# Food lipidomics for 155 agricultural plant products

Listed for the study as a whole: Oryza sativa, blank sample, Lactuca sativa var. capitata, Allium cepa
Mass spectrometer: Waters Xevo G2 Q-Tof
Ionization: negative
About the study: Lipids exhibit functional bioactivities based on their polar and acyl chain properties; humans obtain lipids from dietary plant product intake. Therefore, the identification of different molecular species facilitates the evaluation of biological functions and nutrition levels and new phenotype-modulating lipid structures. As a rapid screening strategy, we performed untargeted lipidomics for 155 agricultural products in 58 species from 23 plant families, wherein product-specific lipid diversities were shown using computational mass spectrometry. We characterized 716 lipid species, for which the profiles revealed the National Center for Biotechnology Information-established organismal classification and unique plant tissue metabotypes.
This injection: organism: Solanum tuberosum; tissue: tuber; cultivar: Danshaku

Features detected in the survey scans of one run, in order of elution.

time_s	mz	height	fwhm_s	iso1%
378	1114.716	1.9e2	2	-
378	670.459	1.4e2	4	-
378	135.051	1.2e2	2	-
378	757.442	9.9e1	2	-
379	1055.771	2.5e2	3	-
379	257.819	2.9e2	2	-
379	861.684	2.5e2	4	-
379	101.934	2.0e2	2	-
379	110.039	2.0e2	4	-
379	219.844	5.0e2	3	-
379	134.037	1.6e2	1	-
379	259.814	1.2e2	2	-
380	1056.777	2.0e2	2	-
380	669.463	1.9e2	2	-
381	693.451	4.0e2	5	-
381	841.651	3.6e2	2	-
381	904.667	2.9e2	6	-
381	139.012	1.0e2	2	-
381	142.883	4.6e2	3	-
381	299.200	4.6e2	2	-
381	861.671	2.7e2	3	-
381	915.694	3.7e2	2	-
381	324.708	2.1e2	3	-
382	903.670	4.1e2	3	-
382	116.929	2.0e2	2	-
382	136.050	1.1e2	2	-
382	144.882	3.6e2	7	-
382	699.488	2.0e2	3	-
382	159.980	2.0e2	2	-
382	670.432	1.1e2	1	-
383	106.037	1.7e2	2	-
383	585.487	4.5e2	4	-
383	669.450	2.9e2	3	-
383	243.953	1.9e2	2	-
383	430.624	9.8e1	2	-
383	698.478	1.9e2	3	-
383	182.841	1.5e2	3	-
383	697.464	1.5e2	2	-
384	195.812	3.2e2	3	-
384	320.718	2.9e2	2	-
384	148.050	2.2e2	2	-
385	187.943	2.1e2	3	-
385	322.718	2.0e2	3	-
385	1006.754	4.7e2	4	-
385	693.458	3.6e2	4	-
385	696.465	3.4e2	3	-
385	914.687	2.7e2	2	-
385	101.933	2.0e2	4	-
385	137.032	1.4e2	5	-
386	873.678	2.5e2	1	-
386	106.045	2.1e2	2	-
386	257.822	2.0e2	2	-
386	138.020	1.1e2	3	-
386	142.883	3.0e2	3	-
387	693.449	4.0e2	4	-
387	243.951	3.3e2	2	-
387	146.964	2.1e2	7	-
387	137.007	1.8e2	3	-
387	134.039	1.7e2	4	-
387	120.056	1.2e2	5	-
388	144.883	5.0e2	3	-
388	136.048	3.1e2	1	-
388	322.719	3.8e2	2	-
389	101.932	2.3e2	3	-
389	261.887	1.1e2	3	-
389	299.203	3.9e2	4	-
389	142.881	2.4e2	3	-
389	854.658	1.8e2	2	-
389	138.016	1.1e2	3	-
390	195.810	3.8e2	5	-
390	200.859	2.9e2	3	-
390	886.670	4.7e2	2	-
390	324.711	3.0e2	2	-
390	121.034	1.3e2	3	-
390	1031.781	3.2e2	4	-
391	854.644	2.6e2	1	-
391	182.839	1.8e2	2	-
391	107.021	1.2e2	4	-
391	116.026	1.3e2	3	-
392	914.680	3.9e2	5	-
392	876.652	2.9e2	5	-
392	116.922	1.2e2	3	-
392	137.009	1.8e2	3	-
392	931.673	1.5e2	1	-
392	696.462	2.6e2	3	-
392	324.714	2.0e2	1	-
392	877.642	1.7e2	2	-
392	122.031	1.4e2	3	-
393	322.712	4.1e2	2	-
393	1032.783	3.4e2	4	-
393	199.807	2.1e2	2	-
393	121.041	1.8e2	2	-
393	694.456	1.9e2	3	-
393	146.878	1.6e2	2	-
393	102.933	1.1e2	2	-
393	142.888	1.6e2	3	-
394	854.651	3.5e2	1	-
394	146.962	1.9e2	2	-
394	101.935	1.8e2	2	-
394	669.450	3.0e2	3	-
394	734.464	1.8e2	3	-
394	259.810	1.0e2	2	-
395	288.759	9.7e1	3	-
395	854.669	1.8e2	2	-
395	106.043	1.7e2	2	-
395	182.836	1.2e2	2	-
395	693.451	4.0e2	4	-
395	900.690	2.1e2	2	-
396	136.055	1.8e2	3	-
397	199.803	2.0e2	2	-
397	218.872	1.8e2	3	-
397	102.933	1.2e2	3	-
397	159.975	2.6e2	5	-
397	134.036	2.0e2	2	-
397	880.666	1.8e2	5	-
397	758.445	1.1e2	2	-
397	320.714	4.0e2	7	-
397	1058.770	2.7e2	2	92
397	694.456	2.1e2	1	-
397	318.715	1.5e2	1	-
397	122.041	1.4e2	2	-
398	1058.809	2.5e2	2	-
398	879.671	4.3e2	2	-
398	324.714	3.2e2	2	-
398	195.806	2.9e2	2	-
398	142.883	2.5e2	3	-
398	134.894	2.0e2	2	-
398	200.859	1.6e2	5	-
399	121.034	1.4e2	3	-
399	197.807	4.1e2	3	-
399	693.463	3.9e2	2	-
399	257.816	1.1e2	2	-
399	146.965	3.7e2	2	-
399	142.878	2.4e2	3	-
399	1058.815	3.3e2	2	-
399	136.053	1.6e2	3	-
400	879.657	4.5e2	2	-
400	299.200	3.7e2	3	-
400	669.462	2.3e2	2	-
400	699.503	2.1e2	3	-
400	106.043	1.9e2	3	-
400	134.035	3.7e2	2	-
400	672.468	2.5e2	3	-
400	162.843	1.2e2	1	-
401	130.042	2.0e2	1	-
401	107.024	1.9e2	2	-
401	148.052	1.8e2	2	-
401	123.052	1.7e2	3	-
401	878.680	3.6e2	1	-
401	144.881	2.7e2	2	-
401	110.037	2.4e2	2	-
401	159.977	2.0e2	2	-
401	890.694	1.1e2	3	-
401	904.687	2.7e2	3	-
402	127.048	2.8e2	2	-
402	101.935	2.8e2	2	-
402	243.903	2.6e2	3	-
402	1057.771	2.2e2	2	-
402	324.717	2.2e2	4	-
402	199.807	3.0e2	4	-
403	299.208	3.7e2	3	-
403	123.058	1.9e2	2	-
403	159.972	1.8e2	2	-
403	182.839	2.1e2	4	-
403	121.040	1.4e2	2	-
403	148.051	1.3e2	2	-
403	322.712	4.0e2	4	-
403	221.839	2.7e2	1	-
403	1467.928	2.2e2	2	-
403	318.716	1.6e2	3	-
403	673.485	1.3e2	1	-
403	756.431	1.1e2	3	-
404	672.452	2.0e2	1	-
404	299.199	3.1e2	3	-
404	756.461	1.5e2	2	-
404	144.879	3.0e2	3	-
404	146.968	2.0e2	2	-
404	130.039	1.6e2	3	-
404	694.439	1.5e2	2	-
404	124.052	1.3e2	2	-
405	1448.966	1.6e2	1	-
405	432.628	1.2e2	2	-
405	221.842	2.2e2	2	-
405	288.755	1.6e2	1	-
405	672.467	2.6e2	1	-
406	322.717	4.2e2	4	-
406	121.036	1.5e2	3	-
406	101.931	3.9e2	1	-
406	123.055	3.1e2	3	-
407	197.807	4.6e2	3	-
407	144.881	4.2e2	6	-
407	221.845	3.3e2	2	-
407	1448.951	1.5e2	1	-
407	485.288	1.0e2	3	-
407	672.475	2.4e2	2	-
407	696.471	3.2e2	2	-
407	106.041	1.6e2	5	-
407	156.980	9.9e1	2	-
408	142.883	3.2e2	3	-
408	115.921	1.8e2	2	-
